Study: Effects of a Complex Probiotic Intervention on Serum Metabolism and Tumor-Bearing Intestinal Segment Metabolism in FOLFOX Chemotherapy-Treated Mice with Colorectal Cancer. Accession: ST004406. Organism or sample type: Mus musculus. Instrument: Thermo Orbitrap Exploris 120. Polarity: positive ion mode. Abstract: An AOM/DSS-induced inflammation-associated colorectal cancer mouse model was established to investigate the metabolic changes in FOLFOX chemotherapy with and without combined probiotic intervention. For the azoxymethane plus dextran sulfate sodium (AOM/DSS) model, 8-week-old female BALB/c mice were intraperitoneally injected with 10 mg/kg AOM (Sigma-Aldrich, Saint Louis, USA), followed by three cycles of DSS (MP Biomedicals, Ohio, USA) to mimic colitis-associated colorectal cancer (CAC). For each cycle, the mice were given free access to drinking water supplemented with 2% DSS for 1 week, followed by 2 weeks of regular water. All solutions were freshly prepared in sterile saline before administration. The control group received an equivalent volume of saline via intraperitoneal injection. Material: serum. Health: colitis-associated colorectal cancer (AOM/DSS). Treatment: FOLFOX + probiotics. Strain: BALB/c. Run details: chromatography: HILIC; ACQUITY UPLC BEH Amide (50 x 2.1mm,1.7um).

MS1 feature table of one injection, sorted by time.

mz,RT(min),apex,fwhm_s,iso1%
423.276,0.74,2.6e5,9,-
325.104,0.74,2.5e5,7,-
228.123,0.74,1.9e5,6,-
865.529,0.74,1.7e5,13,-
137.046,0.74,1.7e5,5,-
207.076,0.74,1.3e5,21,-
867.543,0.74,1.3e5,16,-
475.283,0.74,1.3e5,10,-
129.102,0.74,1.2e5,31,-
776.577,0.75,1.3e6,8,-
171.149,0.75,7.6e5,40,-
171.092,0.75,4.4e5,24,-
132.102,0.75,3.4e5,33,-
344.316,0.75,3.3e5,4,-
146.980,0.75,3.0e5,27,-
670.579,0.75,2.7e5,19,53
786.525,0.75,2.2e5,9,-
199.107,0.75,1.5e5,8,-
128.071,0.75,1.4e5,29,-
548.504,0.75,1.2e5,17,-
214.155,0.75,1.1e5,3,-
233.092,0.75,9.6e4,23,-
181.097,0.76,4.9e5,5,-
245.096,0.76,3.7e5,5,-
149.071,0.76,3.4e5,25,-
137.071,0.76,3.0e5,17,-
566.514,0.76,2.3e5,21,48
242.175,0.76,2.3e5,7,-
124.087,0.76,2.1e5,34,-
88.051,0.76,1.5e5,26,-
72.044,0.76,1.5e5,25,-
642.581,0.76,1.0e5,14,-
140.118,0.77,4.5e5,32,-
178.071,0.77,4.0e5,31,-
211.119,0.77,2.4e5,5,-
135.044,0.77,1.8e5,27,-
186.066,0.77,1.7e5,31,-
295.165,0.77,1.2e5,5,-
388.342,0.77,1.2e5,4,-
520.509,0.77,1.1e5,24,-
